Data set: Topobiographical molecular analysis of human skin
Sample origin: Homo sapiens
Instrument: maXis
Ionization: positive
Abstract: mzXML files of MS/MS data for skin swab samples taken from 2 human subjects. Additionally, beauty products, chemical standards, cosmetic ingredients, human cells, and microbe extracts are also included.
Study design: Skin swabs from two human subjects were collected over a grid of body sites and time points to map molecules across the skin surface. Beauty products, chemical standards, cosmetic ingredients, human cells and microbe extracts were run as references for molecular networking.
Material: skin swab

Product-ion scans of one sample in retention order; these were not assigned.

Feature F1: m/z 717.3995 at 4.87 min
{"masses": [115.0415, 141.0712, 212.1273, 229.1537, 251.8324, 433.2015, 518.2106, 603.3691, 679.3820, 715.3971], "heights": [81, 100, 73, 76, 73, 73, 73, 76, 84, 89]}

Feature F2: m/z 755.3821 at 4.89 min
{"masses": [129.0676, 143.0841, 157.0990, 167.0767, 195.1149, 212.1533, 455.1960, 456.2074, 644.9862, 753.3781], "heights": [65, 98, 73, 90, 100, 65, 69, 69, 67, 85]}

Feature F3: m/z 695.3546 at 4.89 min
{"masses": [123.0785, 146.0966, 165.0883, 232.1250, 331.1871, 365.1394, 381.2550, 403.6536, 465.2970, 693.3838], "heights": [70, 38, 42, 43, 45, 66, 39, 38, 42, 100]}

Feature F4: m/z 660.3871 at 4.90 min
{"masses": [105.0316, 149.0587, 155.0701, 211.0965, 217.1103, 261.1327, 365.1622, 427.1954, 433.2066, 643.2976], "heights": [58, 78, 45, 42, 26, 27, 22, 45, 100, 28]}

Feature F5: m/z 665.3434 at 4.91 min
{"masses": [149.0578, 157.0990, 168.1062, 337.2413, 366.1404, 407.2005, 467.2389, 663.3120, 663.3832, 663.4584], "heights": [66, 60, 53, 60, 69, 62, 57, 85, 76, 100]}

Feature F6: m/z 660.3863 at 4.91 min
{"masses": [111.0431, 149.0584, 155.0712, 217.1096, 261.1334, 321.1311, 365.1610, 427.1960, 433.2074, 643.2908], "heights": [22, 64, 21, 20, 29, 18, 24, 22, 100, 29]}

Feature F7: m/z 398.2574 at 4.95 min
{"masses": [105.0338, 106.0376, 149.0593, 150.0631, 163.0736, 215.1277, 216.1299, 259.1544, 267.1281, 341.2014], "heights": [62, 11, 100, 20, 9, 96, 20, 10, 12, 8]}

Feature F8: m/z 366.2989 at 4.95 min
{"masses": [147.1137, 149.0578, 161.0814, 214.0806, 243.1028, 245.1469, 329.1804, 348.2544, 349.2560, 362.4156], "heights": [15, 16, 15, 17, 21, 16, 16, 100, 22, 16]}

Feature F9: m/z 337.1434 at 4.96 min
{"masses": [109.0977, 136.8949, 137.0578, 157.0965, 178.0956, 180.1340, 221.1492, 261.2183, 317.1403, 335.2180], "heights": [19, 20, 19, 20, 20, 23, 22, 22, 22, 100]}

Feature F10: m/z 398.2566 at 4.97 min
{"masses": [105.0332, 106.0399, 149.0602, 150.0622, 211.1047, 215.1273, 216.1302, 259.1577, 260.1549, 267.1250], "heights": [76, 19, 100, 11, 14, 89, 14, 22, 11, 12]}

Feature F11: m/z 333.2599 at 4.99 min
{"masses": [105.0323, 149.0594, 150.0636, 171.1037, 189.1119, 199.1339, 215.1271, 216.1293, 259.1541, 260.1558], "heights": [19, 100, 8, 10, 9, 13, 67, 9, 36, 12]}

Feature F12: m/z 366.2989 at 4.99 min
{"masses": [121.0683, 130.8563, 156.0631, 165.0907, 187.1330, 210.1108, 234.1894, 348.2534, 349.2569, 350.2540], "heights": [8, 6, 6, 8, 7, 7, 7, 100, 29, 14]}

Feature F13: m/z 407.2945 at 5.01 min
{"masses": [93.0487, 96.0882, 121.0375, 127.1101, 147.0329, 163.0431, 206.2064, 389.2412, 391.2349, 405.2174], "heights": [25, 21, 57, 27, 22, 24, 22, 100, 25, 33]}

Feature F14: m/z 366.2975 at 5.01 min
{"masses": [105.0668, 124.1174, 129.0679, 170.0842, 175.1125, 210.1117, 229.1656, 278.1482, 348.2530, 359.1794], "heights": [20, 20, 22, 24, 24, 35, 21, 21, 100, 21]}

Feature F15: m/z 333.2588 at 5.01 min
{"masses": [104.0952, 105.0318, 115.0137, 125.0939, 149.0596, 150.0598, 223.1110, 261.2233, 325.1825, 331.1976], "heights": [10, 48, 10, 10, 100, 10, 11, 10, 10, 10]}

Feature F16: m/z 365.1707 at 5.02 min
{"masses": [149.1331, 189.0918, 210.1107, 243.1013, 270.0832, 274.1832, 328.2302, 348.2520, 349.2582, 363.2130], "heights": [26, 25, 24, 40, 33, 24, 29, 100, 59, 45]}

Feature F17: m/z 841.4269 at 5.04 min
{"masses": [129.0634, 193.1004, 248.1010, 279.1716, 481.2119, 541.2534, 542.2347, 601.2634, 839.3325, 839.4018], "heights": [57, 82, 65, 100, 76, 78, 78, 92, 65, 90]}

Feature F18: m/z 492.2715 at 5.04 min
{"masses": [105.0336, 106.0355, 117.0901, 149.0240, 149.0597, 193.0851, 194.0933, 209.0457, 341.1011, 342.1050], "heights": [24, 22, 36, 14, 100, 31, 26, 16, 37, 15]}

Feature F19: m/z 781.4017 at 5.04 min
{"masses": [129.0715, 131.0847, 167.0844, 221.1333, 431.2443, 465.7990, 477.2490, 481.2169, 778.4680, 779.3340], "heights": [77, 93, 70, 100, 70, 70, 70, 77, 73, 80]}

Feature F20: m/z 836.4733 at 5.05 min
{"masses": [105.0692, 117.0691, 143.0870, 376.2131, 421.2025, 459.2379, 519.2503, 699.3201, 759.3506, 833.4359], "heights": [48, 48, 95, 55, 75, 63, 49, 100, 76, 52]}

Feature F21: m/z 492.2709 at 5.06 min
{"masses": [105.0343, 117.0911, 149.0596, 150.0649, 193.0862, 211.0964, 265.1068, 341.1020, 475.1960, 489.3145], "heights": [37, 77, 100, 16, 60, 13, 20, 43, 14, 10]}

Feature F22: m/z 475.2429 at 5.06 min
{"masses": [105.0327, 117.0924, 149.0232, 149.0593, 150.0612, 173.1343, 193.0869, 211.0919, 234.1562, 341.1035], "heights": [33, 20, 19, 100, 13, 15, 43, 14, 12, 13]}

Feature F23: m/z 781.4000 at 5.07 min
{"masses": [117.0685, 129.0708, 143.0818, 149.0604, 174.9312, 185.0968, 207.1149, 233.1471, 379.7078, 481.2237], "heights": [80, 100, 48, 38, 41, 39, 41, 39, 41, 51]}

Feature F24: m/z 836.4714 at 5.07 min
{"masses": [91.0534, 117.0686, 141.0702, 181.1010, 221.1293, 279.1718, 639.3018, 699.3191, 700.3293, 759.3503], "heights": [59, 56, 57, 91, 96, 57, 97, 63, 100, 60]}

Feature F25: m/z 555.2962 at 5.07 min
{"masses": [109.1005, 117.0699, 131.0840, 156.1660, 171.0867, 173.1289, 174.1371, 261.2203, 305.2228, 495.2176], "heights": [38, 56, 39, 27, 27, 36, 29, 30, 49, 100]}

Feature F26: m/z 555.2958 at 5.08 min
{"masses": [95.0852, 107.0840, 117.0687, 173.1303, 225.1413, 227.1703, 495.2201, 523.3626, 552.2776, 553.2855], "heights": [40, 74, 79, 64, 46, 62, 100, 51, 41, 43]}

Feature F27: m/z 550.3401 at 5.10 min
{"masses": [119.0851, 173.1319, 233.1536, 234.1582, 251.2017, 293.1704, 337.1076, 473.2367, 474.2422, 547.3702], "heights": [19, 100, 78, 28, 18, 17, 22, 78, 18, 21]}

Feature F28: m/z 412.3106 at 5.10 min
{"masses": [109.0998, 119.0846, 125.1006, 134.0646, 164.1087, 290.2152, 293.2095, 321.2363, 366.2451, 379.2466], "heights": [58, 100, 67, 45, 44, 58, 42, 44, 42, 61]}

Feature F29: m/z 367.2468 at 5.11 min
{"masses": [189.1110, 191.0436, 193.1186, 214.0894, 244.1222, 290.1397, 311.1249, 365.1356, 365.1988, 365.2441], "heights": [5, 6, 8, 5, 5, 5, 6, 100, 8, 11]}

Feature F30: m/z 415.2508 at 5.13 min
{"masses": [119.0863, 120.0902, 133.0682, 135.0784, 167.1067, 187.9998, 221.1506, 241.1013, 327.1830, 415.2463], "heights": [100, 19, 11, 34, 9, 10, 13, 9, 8, 21]}

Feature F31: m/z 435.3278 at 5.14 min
{"masses": [119.0863, 121.0393, 133.0612, 161.0942, 281.1374, 314.2296, 357.2064, 415.2127, 417.2691, 417.3137], "heights": [100, 37, 39, 28, 56, 28, 37, 35, 99, 44]}

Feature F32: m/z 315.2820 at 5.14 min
{"masses": [99.0796, 105.0327, 105.0699, 106.0385, 149.0597, 150.0659, 155.1045, 279.2316, 280.2315, 313.3139], "heights": [11, 36, 14, 12, 100, 22, 11, 24, 17, 14]}

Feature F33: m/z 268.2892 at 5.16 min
{"masses": [135.0795, 151.1138, 151.1505, 160.0484, 169.0499, 170.0524, 178.0555, 214.0750, 236.0865, 245.0920], "heights": [43, 22, 22, 24, 72, 35, 55, 47, 100, 56]}

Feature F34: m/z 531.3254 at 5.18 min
{"masses": [111.0422, 119.0859, 120.0874, 133.0644, 235.1481, 251.1261, 397.1981, 411.1857, 434.1870, 495.3116], "heights": [12, 100, 19, 23, 9, 10, 19, 14, 11, 12]}

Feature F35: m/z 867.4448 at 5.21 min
{"masses": [128.0602, 133.1018, 185.1319, 365.2110, 447.2189, 567.2560, 627.2822, 629.3127, 665.9742, 850.9833], "heights": [100, 62, 62, 57, 58, 72, 63, 52, 55, 60]}

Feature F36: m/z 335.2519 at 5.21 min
{"masses": [149.0572, 150.0600, 163.0381, 193.1305, 209.1263, 259.1548, 261.2138, 295.0852, 333.1654, 333.2004], "heights": [82, 58, 32, 31, 31, 33, 35, 33, 53, 100]}

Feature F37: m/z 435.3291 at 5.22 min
{"masses": [119.0828, 121.0393, 122.0373, 147.0715, 173.0899, 197.1236, 229.1206, 417.2732, 419.2859, 433.2121], "heights": [41, 100, 40, 29, 29, 29, 30, 61, 38, 35]}

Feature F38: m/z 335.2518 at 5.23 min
{"masses": [105.0336, 149.0602, 150.0605, 180.9382, 235.1337, 277.2169, 317.2134, 319.2437, 333.1582, 333.2009], "heights": [80, 94, 85, 32, 42, 33, 34, 34, 48, 100]}

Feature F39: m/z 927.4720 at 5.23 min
{"masses": [167.0921, 207.1141, 221.1310, 321.9309, 365.2101, 627.2802, 747.3145, 923.0184, 924.0308, 924.4332], "heights": [24, 26, 38, 30, 49, 62, 27, 100, 52, 28]}

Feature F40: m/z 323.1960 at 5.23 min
{"masses": [105.0679, 133.0632, 143.0841, 151.0786, 176.0838, 185.0957, 259.1711, 307.1885, 321.1085, 321.2039], "heights": [20, 27, 19, 23, 51, 30, 20, 25, 100, 69]}

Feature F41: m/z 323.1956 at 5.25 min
{"masses": [133.0673, 153.0213, 177.0941, 185.0950, 247.1998, 259.1653, 281.9849, 287.2108, 321.1086, 321.2042], "heights": [5, 4, 5, 4, 4, 6, 4, 6, 100, 42]}

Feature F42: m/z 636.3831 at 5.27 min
{"masses": [143.0849, 199.1466, 200.1512, 259.1681, 319.1879, 320.1916, 321.1122, 337.1067, 559.2722, 560.2758], "heights": [25, 52, 18, 82, 22, 27, 46, 26, 100, 61]}

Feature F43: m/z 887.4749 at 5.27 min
{"masses": [107.0884, 206.0837, 297.0899, 325.2077, 335.1853, 472.6772, 866.4078, 882.4192, 883.4363, 885.4521], "heights": [82, 80, 72, 100, 67, 67, 80, 72, 80, 90]}

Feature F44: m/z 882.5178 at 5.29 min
{"masses": [89.0252, 129.0688, 129.9980, 155.0692, 197.1264, 217.1042, 259.1163, 264.0946, 278.1649, 865.4106], "heights": [20, 34, 37, 100, 21, 32, 22, 21, 20, 41]}

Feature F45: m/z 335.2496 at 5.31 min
{"masses": [149.0607, 150.0598, 235.1306, 250.1062, 255.1373, 297.1414, 303.1212, 316.1993, 319.2011, 333.2132], "heights": [100, 69, 35, 31, 36, 36, 31, 31, 31, 39]}

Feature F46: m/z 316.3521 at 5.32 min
{"masses": [92.0712, 105.0321, 106.0868, 149.0594, 150.0639, 155.1060, 156.1087, 159.0815, 264.2108, 301.2156], "heights": [5, 21, 8, 100, 12, 6, 6, 5, 5, 7]}

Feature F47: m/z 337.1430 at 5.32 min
{"masses": [117.0677, 127.0833, 183.1057, 203.0182, 204.0905, 223.0695, 273.1767, 285.2161, 335.1783, 335.2180], "heights": [6, 6, 7, 6, 9, 6, 6, 6, 15, 100]}

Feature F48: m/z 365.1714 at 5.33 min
{"masses": [138.9827, 143.1174, 153.0754, 163.0762, 177.0910, 181.1174, 261.1076, 262.1207, 299.1429, 336.1848], "heights": [59, 59, 83, 91, 83, 100, 56, 54, 56, 59]}

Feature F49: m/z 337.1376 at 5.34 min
{"masses": [95.0910, 97.1024, 105.0407, 139.0796, 229.0742, 237.1346, 283.1480, 303.1865, 319.2216, 335.2183], "heights": [6, 7, 6, 6, 6, 6, 7, 7, 7, 100]}

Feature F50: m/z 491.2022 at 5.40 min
{"masses": [105.0337, 149.0596, 334.0956, 335.0977, 371.0794, 475.1062, 476.1123], "heights": [16, 20, 100, 8, 7, 12, 7]}

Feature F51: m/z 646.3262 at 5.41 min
{"masses": [105.0335, 149.0594, 150.0620, 315.1218, 316.1219, 329.1665, 332.1483, 333.2046, 337.1041], "heights": [16, 89, 8, 43, 5, 7, 7, 5, 100]}

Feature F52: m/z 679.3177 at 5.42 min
{"masses": [298.3114, 337.1045, 338.1089, 361.1943, 365.1368, 365.2327, 366.1388, 367.1392, 677.3776, 677.4244], "heights": [5, 65, 16, 6, 100, 17, 34, 10, 5, 5]}

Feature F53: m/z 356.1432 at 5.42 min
{"masses": [105.0345, 110.1031, 137.1347, 138.1167, 149.0597, 163.0724, 167.1333, 317.1370, 321.2399, 340.1814], "heights": [24, 8, 8, 9, 100, 10, 8, 8, 8, 13]}

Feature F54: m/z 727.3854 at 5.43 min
{"masses": [121.0640, 131.0816, 154.0747, 169.1013, 225.1611, 285.1897, 317.1972, 416.0683, 434.0738, 648.3032], "heights": [67, 69, 66, 77, 87, 100, 70, 66, 67, 72]}

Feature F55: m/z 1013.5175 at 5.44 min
{"masses": [129.0701, 141.0687, 171.0762, 207.1163, 593.2721, 653.2933, 713.3221, 773.3289, 774.3452, 1011.4681], "heights": [63, 66, 68, 71, 77, 81, 100, 68, 74, 73]}

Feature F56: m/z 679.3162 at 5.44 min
{"masses": [211.0629, 337.1046, 338.1012, 361.2320, 363.2112, 365.1354, 365.2325, 366.1402, 366.2216, 677.4140], "heights": [6, 69, 10, 7, 13, 100, 7, 33, 6, 7]}

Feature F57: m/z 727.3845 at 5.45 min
{"masses": [117.0686, 130.0773, 131.0829, 155.0862, 169.0989, 171.1188, 197.1331, 225.1641, 285.1831, 427.2131], "heights": [57, 29, 41, 33, 41, 30, 33, 100, 42, 49]}

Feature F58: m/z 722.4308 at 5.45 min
{"masses": [155.0840, 169.1005, 225.1623, 285.1837, 345.2073, 346.2074, 405.2275, 585.2939, 645.3108, 646.3157], "heights": [18, 19, 63, 44, 49, 27, 32, 30, 100, 48]}

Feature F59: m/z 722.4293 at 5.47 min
{"masses": [131.0851, 157.0993, 225.1640, 285.1842, 345.2040, 346.2091, 405.2231, 406.2285, 645.3116, 646.3119], "heights": [23, 20, 25, 51, 48, 19, 40, 21, 100, 34]}

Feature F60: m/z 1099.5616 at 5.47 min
{"masses": [95.0464, 357.2155, 417.2248, 418.2579, 453.2003, 537.2820, 619.2995, 799.3448, 800.3595, 1095.4919], "heights": [74, 90, 77, 66, 62, 66, 92, 80, 100, 66]}

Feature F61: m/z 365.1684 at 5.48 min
{"masses": [96.0531, 109.0624, 113.9097, 121.0246, 128.0602, 149.0595, 233.1530, 243.0998, 249.0935, 323.1227], "heights": [43, 43, 47, 47, 57, 100, 47, 43, 45, 79]}

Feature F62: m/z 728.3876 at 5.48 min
{"masses": [125.0568, 139.0694, 143.0850, 151.1088, 171.1126, 176.9142, 183.1115, 225.1656, 272.1294, 320.6877], "heights": [71, 66, 100, 79, 87, 74, 76, 92, 74, 79]}

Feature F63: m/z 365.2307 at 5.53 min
{"masses": [105.0342, 152.0685, 177.0900, 243.1584, 323.1183, 341.1280, 343.1400, 348.1845, 348.2500, 363.2409], "heights": [48, 19, 100, 22, 46, 35, 19, 20, 32, 24]}

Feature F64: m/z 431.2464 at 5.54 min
{"masses": [102.0685, 107.0884, 172.9408, 173.1343, 203.1373, 307.1293, 323.1182, 339.1517, 365.1388, 429.2339], "heights": [63, 63, 100, 58, 88, 61, 66, 61, 73, 71]}

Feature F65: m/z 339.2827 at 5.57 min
{"masses": [183.0922, 277.1807, 337.1036, 337.2337], "heights": [4, 5, 100, 5]}

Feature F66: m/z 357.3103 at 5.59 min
{"masses": [105.0332, 129.0658, 130.0480, 135.1164, 163.0757, 183.1756, 208.0665, 223.1645, 321.2346, 322.2405], "heights": [13, 18, 25, 10, 100, 9, 10, 11, 16, 15]}

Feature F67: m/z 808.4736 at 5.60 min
{"masses": [155.0859, 251.1812, 311.2003, 371.2204, 431.2399, 491.2717, 551.2825, 671.3332, 731.3439, 732.3501], "heights": [25, 37, 28, 28, 37, 26, 34, 25, 100, 32]}

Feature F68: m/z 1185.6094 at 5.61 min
{"masses": [221.1315, 383.2399, 825.3677, 885.3813, 886.3879, 945.4146, 1005.4286, 1006.4308, 1065.4542, 1066.4568], "heights": [48, 51, 64, 60, 50, 71, 71, 100, 49, 59]}

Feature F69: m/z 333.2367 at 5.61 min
{"masses": [105.0333, 126.0946, 149.0595, 150.0627, 195.0494, 215.1469, 315.1880], "heights": [26, 4, 100, 18, 4, 6, 6]}

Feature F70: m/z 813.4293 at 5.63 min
{"masses": [121.1022, 129.0680, 141.0697, 143.0818, 155.0860, 156.0890, 157.1005, 181.0996, 184.1216, 251.1829], "heights": [72, 74, 85, 100, 70, 98, 81, 87, 83, 87]}

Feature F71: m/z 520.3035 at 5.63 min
{"masses": [105.0345, 117.0900, 163.0750, 170.1077, 207.0623, 221.1183, 265.1040, 337.1027, 498.4777, 517.2725], "heights": [37, 19, 100, 10, 24, 57, 15, 12, 15, 13]}

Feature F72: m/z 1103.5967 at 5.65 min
{"masses": [131.0875, 167.0820, 237.1231, 251.1768, 261.1723, 743.3665, 859.3699, 1043.4677, 1099.4650, 1100.4615], "heights": [44, 27, 32, 30, 41, 32, 39, 38, 55, 100]}

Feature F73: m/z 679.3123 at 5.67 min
{"masses": [95.0503, 133.0827, 186.1209, 337.1061, 338.1121, 365.1346, 366.1449, 637.3242, 677.3897, 677.4259], "heights": [11, 15, 11, 85, 20, 100, 44, 11, 23, 15]}

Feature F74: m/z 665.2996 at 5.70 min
{"masses": [191.1151, 318.2072, 337.1042, 338.1080, 351.1210, 352.1235, 390.4764, 409.2255, 529.6016, 663.4028], "heights": [8, 8, 86, 19, 100, 40, 10, 9, 8, 12]}

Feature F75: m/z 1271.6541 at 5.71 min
{"masses": [851.3849, 971.4205, 972.4327, 1032.4384, 1091.4690, 1151.4917, 1152.4943, 1211.5066, 1212.5037, 1267.5739], "heights": [71, 62, 40, 44, 43, 100, 63, 76, 90, 60]}

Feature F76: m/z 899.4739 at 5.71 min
{"masses": [129.0700, 167.0856, 183.1120, 197.1324, 223.1458, 277.1971, 278.1985, 337.2176, 355.2296, 659.3076], "heights": [72, 77, 80, 68, 100, 85, 82, 82, 68, 85]}

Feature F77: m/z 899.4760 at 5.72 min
{"masses": [118.0729, 119.0857, 147.1150, 167.0885, 277.1960, 337.2166, 539.2595, 659.2999, 779.3671, 895.4298], "heights": [100, 79, 64, 94, 93, 75, 75, 94, 68, 72]}

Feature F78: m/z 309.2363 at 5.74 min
{"masses": [123.0415, 124.0510, 137.0603, 151.1089, 193.1226, 194.1242, 223.1320, 274.1882, 291.1953, 292.2005], "heights": [14, 5, 6, 7, 100, 26, 7, 6, 10, 10]}

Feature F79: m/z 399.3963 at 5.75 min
{"masses": [125.0674, 225.1145, 253.0443, 253.1406, 296.1109, 296.2952, 297.2968, 298.3018, 320.1434, 363.2405], "heights": [8, 7, 8, 8, 9, 100, 28, 11, 8, 10]}

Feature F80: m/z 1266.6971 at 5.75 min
{"masses": [121.0991, 181.1015, 217.1025, 589.3094, 590.3185, 649.3378, 1091.4635, 1151.4941, 1211.5074, 1212.5309], "heights": [56, 60, 56, 56, 57, 57, 74, 80, 100, 60]}

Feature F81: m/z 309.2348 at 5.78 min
{"masses": [109.0258, 151.1120, 153.0938, 165.0894, 166.0972, 245.1884, 247.2039, 263.2017, 291.1954, 292.1982], "heights": [23, 9, 10, 15, 14, 12, 12, 16, 100, 27]}

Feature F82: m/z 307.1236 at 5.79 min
{"masses": [109.1023, 153.0909, 163.0746, 165.0914, 242.0934, 245.1902, 263.2037, 273.1851, 291.1935, 292.2003], "heights": [14, 22, 20, 16, 7, 16, 13, 9, 100, 13]}

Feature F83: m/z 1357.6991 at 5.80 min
{"masses": [195.1105, 556.3161, 999.4547, 1057.4663, 1118.4972, 1177.5072, 1237.5299, 1238.5139, 1297.5477, 1298.5496], "heights": [30, 30, 40, 36, 29, 99, 63, 41, 100, 80]}

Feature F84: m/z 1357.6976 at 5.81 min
{"masses": [937.4315, 997.4516, 1057.4805, 1177.5100, 1237.5228, 1238.5397, 1297.5468, 1298.5452, 1353.6145, 1354.6230], "heights": [22, 27, 30, 23, 51, 56, 100, 25, 19, 27]}

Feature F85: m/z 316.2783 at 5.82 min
{"masses": [105.0327, 106.0371, 149.0596, 150.0635, 196.1004, 201.1048, 203.0069, 223.0101, 255.7220, 262.1465], "heights": [32, 7, 100, 13, 7, 7, 9, 8, 9, 8]}

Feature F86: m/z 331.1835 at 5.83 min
{"masses": [105.0336, 149.0591, 149.0832, 150.0623, 155.1053, 177.0571, 185.0859], "heights": [15, 100, 7, 12, 6, 5, 4]}

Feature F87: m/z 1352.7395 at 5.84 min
{"masses": [195.1104, 495.2952, 555.2983, 675.3528, 1057.4558, 1117.4813, 1177.4801, 1237.5225, 1297.5510, 1298.5417], "heights": [42, 53, 52, 52, 56, 47, 100, 88, 77, 50]}

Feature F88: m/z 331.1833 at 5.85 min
{"masses": [105.0341, 106.0372, 149.0593, 150.0621, 155.1056, 169.0925, 223.0606, 238.2324, 311.3097, 313.1695], "heights": [25, 6, 100, 9, 7, 5, 6, 6, 7, 6]}

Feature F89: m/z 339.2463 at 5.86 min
{"masses": [163.0838, 199.1499, 213.1014, 277.1742, 295.0817, 305.2122, 322.2527, 323.2207, 337.1039, 339.2513], "heights": [4, 5, 5, 6, 5, 10, 5, 5, 100, 8]}

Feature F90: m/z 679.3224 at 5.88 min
{"masses": [155.1562, 183.1192, 215.0972, 335.1916, 337.1039, 338.1118, 365.1353, 366.1409, 367.1479, 441.2169], "heights": [9, 7, 7, 8, 72, 9, 100, 42, 10, 15]}

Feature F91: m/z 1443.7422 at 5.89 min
{"masses": [455.2641, 521.3228, 1204.5009, 1324.5439, 1383.5780, 1384.5847, 1385.5951, 1438.6805, 1439.6598, 1443.7437], "heights": [42, 44, 56, 44, 100, 75, 47, 55, 44, 39]}

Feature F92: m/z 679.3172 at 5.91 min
{"masses": [335.1867, 337.1034, 338.1088, 339.1055, 365.1358, 366.1369], "heights": [4, 100, 29, 7, 58, 19]}

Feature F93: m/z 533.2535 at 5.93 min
{"masses": [105.0347, 163.0763, 171.1022, 341.0679, 362.1276, 363.1328, 399.1184, 503.1353, 504.1308, 531.3691], "heights": [18, 22, 7, 8, 100, 11, 9, 16, 14, 20]}

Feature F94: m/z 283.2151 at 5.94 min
{"masses": [111.0209, 158.1200, 161.0008, 167.1461, 187.1121, 211.0745, 243.2363, 251.1702, 265.2471, 281.1726], "heights": [68, 62, 81, 62, 62, 73, 62, 76, 100, 89]}

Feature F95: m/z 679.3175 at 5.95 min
{"masses": [221.1138, 335.2261, 337.1053, 338.1098, 339.1104, 355.1533, 365.1357, 366.1375, 441.2275, 501.2400], "heights": [7, 8, 97, 23, 13, 10, 100, 35, 8, 8]}

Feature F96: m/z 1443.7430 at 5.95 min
{"masses": [213.1391, 1263.5470, 1264.5184, 1323.5643, 1324.5740, 1383.5737, 1384.5747, 1385.5859, 1439.6588, 1440.6360], "heights": [39, 42, 42, 44, 45, 100, 55, 32, 72, 39]}

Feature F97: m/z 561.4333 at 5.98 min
{"masses": [121.0618, 133.0880, 233.1909, 291.1899, 345.2115, 552.8674, 553.3671, 553.8589, 555.8484, 559.3463], "heights": [55, 46, 100, 42, 47, 83, 81, 55, 46, 74]}

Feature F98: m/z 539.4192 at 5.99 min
{"masses": [121.0685, 233.1931, 474.7914, 510.0126, 530.8521, 531.3527, 531.8574, 532.3744, 533.3270, 533.8395], "heights": [35, 40, 45, 37, 100, 50, 30, 42, 50, 30]}

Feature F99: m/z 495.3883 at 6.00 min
{"masses": [233.1934, 261.1090, 430.7620, 433.2396, 486.8262, 487.3288, 487.8333, 489.3038, 489.8073, 493.2750], "heights": [22, 27, 36, 29, 100, 50, 48, 62, 30, 30]}

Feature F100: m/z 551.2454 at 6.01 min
{"masses": [105.0337, 149.0596, 150.0640, 177.1074, 193.0862, 207.1351, 337.1054, 341.1032, 448.5268, 549.2655], "heights": [35, 100, 17, 7, 60, 7, 9, 8, 7, 7]}
